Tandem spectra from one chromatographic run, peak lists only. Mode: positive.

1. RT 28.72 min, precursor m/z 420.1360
peakList <- data.frame(mz = c(107.016, 127.079, 148.986, 166.981, 226.046, 239.137, 275.080, 302.061, 303.051, 313.060, 314.021, 327.078, 341.208, 359.855, 360.886, 392.105, 393.180, 400.207, 401.013, 401.976, 402.934, 418.092),
  ab = c(111, 105, 202, 111, 363, 106, 115, 676, 175, 999, 224, 165, 97, 146, 259, 684, 245, 134, 249, 150, 368, 154))

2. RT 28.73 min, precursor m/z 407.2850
peakList <- data.frame(mz = c(360.247, 361.196, 362.111),
  ab = c(999, 240, 32))

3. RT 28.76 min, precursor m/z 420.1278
peakList <- data.frame(mz = c(126.914, 148.874, 166.946, 226.050, 239.073, 274.918, 301.343, 302.055, 303.035, 313.059, 314.026, 326.918, 336.203, 340.816, 360.889, 382.729, 392.035, 393.020, 400.790, 402.036, 402.898, 418.131),
  ab = c(148, 212, 194, 449, 144, 217, 129, 759, 179, 999, 225, 170, 140, 151, 271, 134, 698, 262, 435, 142, 344, 178))

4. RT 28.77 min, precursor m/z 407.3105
peakList <- data.frame(mz = c(360.152, 361.068, 362.201, 388.983),
  ab = c(999, 284, 41, 22))

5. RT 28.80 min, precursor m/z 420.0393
peakList <- data.frame(mz = c(106.979, 126.960, 148.974, 166.950, 225.991, 239.061, 274.845, 301.990, 313.020, 314.142, 327.023, 336.254, 360.025, 360.889, 375.988, 391.985, 393.154, 400.943, 401.942, 403.003, 418.099, 420.042),
  ab = c(31, 33, 42, 59, 85, 29, 61, 148, 214, 52, 37, 28, 28, 52, 36, 169, 42, 80, 43, 87, 33, 999))

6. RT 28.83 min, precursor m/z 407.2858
peakList <- data.frame(mz = c(360.153, 361.228, 362.191, 388.938),
  ab = c(999, 260, 38, 28))

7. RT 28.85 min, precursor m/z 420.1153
peakList <- data.frame(mz = c(107.084, 127.060, 148.949, 167.035, 226.053, 274.950, 302.005, 303.081, 313.126, 314.075, 327.013, 336.288, 359.887, 360.949, 374.196, 383.010, 392.040, 393.120, 400.892, 401.941, 402.968, 418.163),
  ab = c(132, 128, 177, 208, 495, 191, 748, 129, 999, 290, 137, 116, 153, 292, 121, 123, 746, 208, 341, 135, 419, 202))

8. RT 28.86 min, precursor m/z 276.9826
peakList <- data.frame(mz = c(109.071, 206.103, 215.958, 217.048, 231.095, 259.208, 274.964),
  ab = c(69, 52, 30, 999, 232, 148, 52))

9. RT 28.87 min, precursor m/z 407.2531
peakList <- data.frame(mz = c(360.112, 361.191, 362.213),
  ab = c(999, 287, 33))

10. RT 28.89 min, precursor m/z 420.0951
peakList <- data.frame(mz = c(107.062, 126.978, 149.036, 167.074, 226.014, 239.110, 274.984, 300.957, 302.026, 303.102, 313.049, 313.991, 327.113, 360.063, 361.030, 374.037, 392.138, 393.101, 400.752, 401.998, 403.040, 418.034),
  ab = c(116, 117, 194, 178, 312, 125, 154, 107, 593, 156, 999, 178, 123, 148, 193, 109, 514, 237, 427, 238, 336, 167))

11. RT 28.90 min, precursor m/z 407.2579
peakList <- data.frame(mz = c(360.193, 361.226, 362.148),
  ab = c(999, 244, 33))

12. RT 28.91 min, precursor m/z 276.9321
peakList <- data.frame(mz = c(95.129, 198.837, 216.902, 218.037, 231.043, 235.072, 241.011, 257.034, 259.125),
  ab = c(20, 94, 999, 20, 56, 97, 94, 129, 159))

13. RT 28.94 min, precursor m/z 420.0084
peakList <- data.frame(mz = c(107.045, 148.912, 166.917, 225.903, 239.025, 274.832, 293.056, 301.992, 313.005, 314.162, 327.072, 340.944, 359.899, 360.799, 382.967, 391.980, 393.133, 399.886, 400.921, 401.931, 402.932, 418.193),
  ab = c(174, 225, 213, 377, 216, 295, 152, 758, 999, 207, 181, 139, 188, 308, 186, 662, 225, 134, 488, 199, 394, 245))

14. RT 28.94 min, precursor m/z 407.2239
peakList <- data.frame(mz = c(360.156, 361.187, 362.177, 388.924),
  ab = c(999, 253, 29, 25))

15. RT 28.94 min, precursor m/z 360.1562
peakList <- data.frame(mz = c(259.712, 315.134, 342.871),
  ab = c(655, 227, 999))

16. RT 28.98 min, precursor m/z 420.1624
peakList <- data.frame(mz = c(107.063, 127.037, 148.921, 166.905, 226.091, 239.012, 274.863, 301.963, 303.111, 313.039, 314.201, 327.011, 336.173, 359.933, 360.985, 383.118, 392.049, 393.100, 401.067, 402.100, 402.957, 418.108),
  ab = c(156, 210, 223, 248, 438, 160, 321, 601, 151, 999, 154, 167, 232, 167, 277, 153, 686, 301, 528, 210, 482, 328))

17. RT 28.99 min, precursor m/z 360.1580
peakList <- data.frame(mz = c(152.997, 287.964, 305.203, 319.234, 343.085, 344.101),
  ab = c(64, 107, 100, 262, 999, 637))

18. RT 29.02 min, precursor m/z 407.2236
peakList <- data.frame(mz = c(360.198, 361.158, 362.144, 407.220),
  ab = c(999, 231, 32, 47))

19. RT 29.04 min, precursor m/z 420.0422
peakList <- data.frame(mz = c(107.055, 148.981, 166.910, 225.935, 239.103, 274.785, 301.829, 313.003, 314.067, 326.961, 359.967, 360.878, 371.907, 374.920, 383.062, 392.012, 393.129, 400.348, 401.080, 402.040, 403.001, 418.162),
  ab = c(250, 396, 427, 349, 258, 384, 639, 999, 177, 203, 368, 357, 245, 236, 200, 775, 203, 384, 646, 354, 586, 296))

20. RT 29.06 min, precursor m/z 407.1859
peakList <- data.frame(mz = c(360.184, 361.177, 362.089, 388.918),
  ab = c(999, 227, 36, 26))

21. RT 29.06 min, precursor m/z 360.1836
peakList <- data.frame(mz = c(177.020, 261.952, 315.030, 319.010, 331.097, 342.762),
  ab = c(97, 218, 389, 375, 174, 999))

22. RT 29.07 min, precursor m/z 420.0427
peakList <- data.frame(mz = c(107.004, 148.933, 167.018, 226.007, 238.960, 274.931, 302.054, 313.032, 314.087, 359.966, 360.972, 373.990, 374.980, 383.052, 392.041, 393.076, 400.148, 401.140, 402.228, 403.004, 404.205, 418.171),
  ab = c(253, 427, 379, 439, 346, 453, 996, 999, 249, 447, 671, 243, 310, 384, 921, 341, 292, 895, 508, 862, 297, 441))

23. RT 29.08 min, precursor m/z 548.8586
peakList <- data.frame(mz = c(133.058, 177.002, 199.219, 221.042, 243.103, 252.053, 265.003, 273.312, 312.992, 319.721, 342.228, 352.924, 357.080, 392.687, 419.355, 428.056, 428.667, 429.284, 437.231, 504.826, 526.731, 540.149),
  ab = c(347, 443, 339, 644, 239, 138, 205, 396, 249, 498, 235, 251, 437, 147, 143, 804, 313, 188, 999, 419, 370, 317))

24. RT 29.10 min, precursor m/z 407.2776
peakList <- data.frame(mz = c(360.165, 361.185, 362.253),
  ab = c(999, 261, 33))

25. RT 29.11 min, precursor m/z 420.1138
peakList <- data.frame(mz = c(107.015, 127.117, 148.879, 166.961, 190.923, 225.992, 239.034, 275.113, 301.930, 303.005, 312.949, 314.135, 336.238, 340.888, 359.983, 360.866, 374.741, 392.033, 401.033, 402.045, 402.891, 418.099),
  ab = c(265, 201, 289, 410, 164, 276, 197, 266, 468, 167, 999, 227, 173, 201, 276, 550, 208, 486, 522, 215, 622, 436))

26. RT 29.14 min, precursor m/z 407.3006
peakList <- data.frame(mz = c(360.130, 361.185, 362.218, 405.343),
  ab = c(999, 266, 36, 23))

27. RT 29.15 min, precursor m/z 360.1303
peakList <- data.frame(mz = c(193.121, 260.992, 314.786, 319.031, 342.820),
  ab = c(135, 376, 112, 453, 999))

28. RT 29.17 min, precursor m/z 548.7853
peakList <- data.frame(mz = c(133.125, 155.032, 177.086, 199.119, 221.053, 242.955, 264.991, 309.143, 313.078, 341.699, 353.161, 356.981, 363.206, 363.939, 383.904, 385.377, 428.173, 437.296, 504.485, 505.172, 526.812, 540.257),
  ab = c(342, 126, 252, 300, 505, 113, 286, 181, 291, 676, 159, 318, 237, 824, 111, 199, 878, 999, 177, 152, 471, 409))

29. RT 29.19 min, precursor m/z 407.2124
peakList <- data.frame(mz = c(360.157, 361.135, 362.175),
  ab = c(999, 294, 46))

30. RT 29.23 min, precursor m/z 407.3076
peakList <- data.frame(mz = c(360.187, 361.222, 362.136, 388.978),
  ab = c(999, 249, 30, 20))

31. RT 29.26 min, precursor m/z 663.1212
peakList <- data.frame(mz = c(551.087, 552.205, 607.059, 608.068),
  ab = c(160, 21, 999, 127))

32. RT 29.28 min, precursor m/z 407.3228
peakList <- data.frame(mz = c(360.146, 361.196, 362.229, 388.996),
  ab = c(999, 269, 35, 26))

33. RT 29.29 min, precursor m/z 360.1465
peakList <- data.frame(mz = c(191.078, 275.030, 288.205, 299.182, 300.733, 303.761, 317.675, 342.866, 345.218),
  ab = c(195, 104, 205, 116, 498, 198, 114, 999, 112))

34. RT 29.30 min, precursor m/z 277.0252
peakList <- data.frame(mz = c(199.140, 216.972, 234.995, 259.069),
  ab = c(74, 999, 39, 139))

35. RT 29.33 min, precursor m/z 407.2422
peakList <- data.frame(mz = c(360.172, 361.193, 362.118, 388.940, 405.258),
  ab = c(999, 229, 41, 24, 20))

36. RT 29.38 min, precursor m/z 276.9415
peakList <- data.frame(mz = c(199.027, 214.819, 217.074, 231.143, 234.803, 256.717, 259.080, 275.132),
  ab = c(349, 34, 999, 63, 23, 89, 64, 44))

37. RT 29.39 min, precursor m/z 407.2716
peakList <- data.frame(mz = c(360.147, 361.176, 362.225, 407.269),
  ab = c(999, 270, 37, 39))

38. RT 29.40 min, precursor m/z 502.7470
peakList <- data.frame(mz = c(248.991, 276.925, 291.058, 384.048, 482.937, 484.120, 484.943, 485.954, 501.088),
  ab = c(493, 999, 44, 102, 74, 64, 46, 24, 34))

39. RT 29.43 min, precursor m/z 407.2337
peakList <- data.frame(mz = c(360.202, 361.178, 362.179),
  ab = c(999, 222, 34))

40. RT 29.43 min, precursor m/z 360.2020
peakList <- data.frame(mz = c(287.162, 319.088, 345.335),
  ab = c(116, 999, 478))

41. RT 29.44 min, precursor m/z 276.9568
peakList <- data.frame(mz = c(163.005, 199.011, 217.027, 259.113),
  ab = c(32, 184, 999, 212))

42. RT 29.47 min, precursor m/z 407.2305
peakList <- data.frame(mz = c(360.085, 361.175, 362.242, 389.057),
  ab = c(999, 274, 35, 25))

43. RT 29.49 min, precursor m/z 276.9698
peakList <- data.frame(mz = c(199.002, 216.963, 231.142, 234.160, 259.090),
  ab = c(29, 999, 26, 36, 131))

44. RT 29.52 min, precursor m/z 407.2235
peakList <- data.frame(mz = c(360.181, 361.152, 362.072),
  ab = c(999, 259, 32))

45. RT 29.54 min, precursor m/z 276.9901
peakList <- data.frame(mz = c(192.883, 217.061, 219.099, 230.791, 259.044),
  ab = c(31, 999, 30, 32, 102))

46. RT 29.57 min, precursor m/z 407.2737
peakList <- data.frame(mz = c(360.191, 361.181, 362.162, 388.905),
  ab = c(999, 241, 40, 25))

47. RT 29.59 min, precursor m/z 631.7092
peakList <- data.frame(mz = c(217.020, 249.080, 277.010, 291.121, 378.058, 406.166, 612.847),
  ab = c(41, 621, 144, 21, 65, 999, 26))

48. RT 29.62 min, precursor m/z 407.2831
peakList <- data.frame(mz = c(360.195, 361.180, 362.125, 388.935),
  ab = c(999, 255, 29, 22))

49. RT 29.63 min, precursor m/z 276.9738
peakList <- data.frame(mz = c(198.786, 214.856, 217.007, 231.058, 234.916, 259.030),
  ab = c(243, 56, 999, 57, 20, 108))

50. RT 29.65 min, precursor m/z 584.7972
peakList <- data.frame(mz = c(133.112, 177.043, 199.113, 221.078, 243.139, 265.067, 274.305, 309.045, 333.786, 341.205, 352.982, 355.775, 378.229, 385.066, 400.228, 421.417, 450.028, 459.334, 540.960, 562.898, 564.077, 576.085),
  ab = c(358, 520, 255, 643, 252, 338, 123, 141, 421, 368, 157, 688, 206, 296, 126, 209, 685, 999, 613, 412, 212, 226))

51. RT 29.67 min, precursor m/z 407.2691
peakList <- data.frame(mz = c(360.219, 361.155, 362.205, 388.941),
  ab = c(999, 237, 37, 23))

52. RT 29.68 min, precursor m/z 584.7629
peakList <- data.frame(mz = c(133.045, 177.125, 198.995, 220.981, 243.209, 264.884, 309.163, 334.270, 341.118, 355.671, 377.802, 385.014, 399.442, 450.106, 458.693, 459.740, 531.537, 540.887, 562.607, 563.290, 564.151, 576.157),
  ab = c(88, 134, 49, 174, 51, 68, 42, 55, 104, 302, 168, 92, 129, 288, 999, 91, 49, 179, 107, 89, 41, 95))

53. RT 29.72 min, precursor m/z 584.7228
peakList <- data.frame(mz = c(133.119, 176.996, 199.176, 221.081, 243.010, 252.130, 264.897, 309.112, 317.368, 333.671, 341.034, 342.243, 356.273, 385.063, 399.734, 450.239, 458.784, 459.777, 540.776, 562.812, 564.103, 576.061),
  ab = c(98, 114, 69, 178, 55, 40, 79, 54, 40, 108, 94, 39, 118, 129, 114, 292, 999, 101, 165, 157, 72, 51))

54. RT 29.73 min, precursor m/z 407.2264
peakList <- data.frame(mz = c(360.111, 361.235, 362.190, 389.078, 405.206),
  ab = c(999, 269, 31, 24, 24))

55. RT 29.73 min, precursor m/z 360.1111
peakList <- data.frame(mz = c(155.953, 300.936, 303.961, 316.156, 318.927, 342.823, 358.026),
  ab = c(311, 266, 256, 462, 124, 999, 102))

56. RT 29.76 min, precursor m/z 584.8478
peakList <- data.frame(mz = c(133.060, 177.034, 199.157, 221.075, 242.974, 264.975, 274.184, 341.081, 355.652, 356.258, 384.955, 386.090, 399.725, 421.468, 450.038, 450.801, 458.752, 459.739, 540.760, 562.777, 563.959, 576.306),
  ab = c(145, 148, 69, 210, 75, 74, 49, 130, 280, 60, 134, 49, 172, 60, 283, 95, 999, 120, 180, 133, 70, 80))

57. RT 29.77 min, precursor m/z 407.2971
peakList <- data.frame(mz = c(360.183, 361.197, 362.184),
  ab = c(999, 234, 31))

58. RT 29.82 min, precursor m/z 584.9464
peakList <- data.frame(mz = c(133.026, 177.088, 199.029, 221.163, 243.072, 264.887, 309.028, 341.013, 353.116, 355.753, 378.187, 384.983, 421.349, 443.454, 450.186, 458.731, 459.708, 540.665, 541.464, 562.714, 564.052, 576.244),
  ab = c(87, 100, 81, 186, 77, 73, 42, 108, 33, 332, 64, 134, 60, 46, 297, 999, 88, 130, 72, 173, 103, 61))

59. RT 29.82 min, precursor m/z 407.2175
peakList <- data.frame(mz = c(360.196, 361.192, 362.201),
  ab = c(999, 225, 27))

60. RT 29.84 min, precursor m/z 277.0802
peakList <- data.frame(mz = c(163.042, 198.970, 216.995, 235.140, 259.025, 275.220),
  ab = c(39, 122, 999, 30, 305, 28))

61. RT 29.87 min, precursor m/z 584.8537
peakList <- data.frame(mz = c(133.129, 177.016, 199.202, 220.909, 243.126, 265.116, 309.067, 334.079, 341.066, 352.977, 377.716, 384.948, 399.708, 421.458, 450.137, 458.543, 459.268, 531.871, 540.822, 562.777, 564.054, 576.205),
  ab = c(152, 181, 80, 234, 97, 94, 85, 61, 130, 65, 294, 171, 161, 63, 359, 999, 443, 64, 245, 201, 80, 119))

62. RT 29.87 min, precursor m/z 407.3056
peakList <- data.frame(mz = c(360.126, 361.199, 362.141),
  ab = c(999, 274, 33))

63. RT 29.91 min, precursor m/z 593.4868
peakList <- data.frame(mz = c(309.176, 310.251, 458.915, 575.147, 576.141, 576.801, 584.702, 585.327, 586.407),
  ab = c(46, 21, 100, 21, 23, 21, 999, 585, 41))

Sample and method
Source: Natranaeroarchaeum aerophilus
Mass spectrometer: LTQ XL
Study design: Intact polar lipids of halo(alkali)philic archaea from hypersaline lakes were profiled, one run per strain. The design is a survey of lipid composition across species, with no experimental treatment.
Material: archaeal biomass lipid extract
Setting: hypersaline lake isolate
Study: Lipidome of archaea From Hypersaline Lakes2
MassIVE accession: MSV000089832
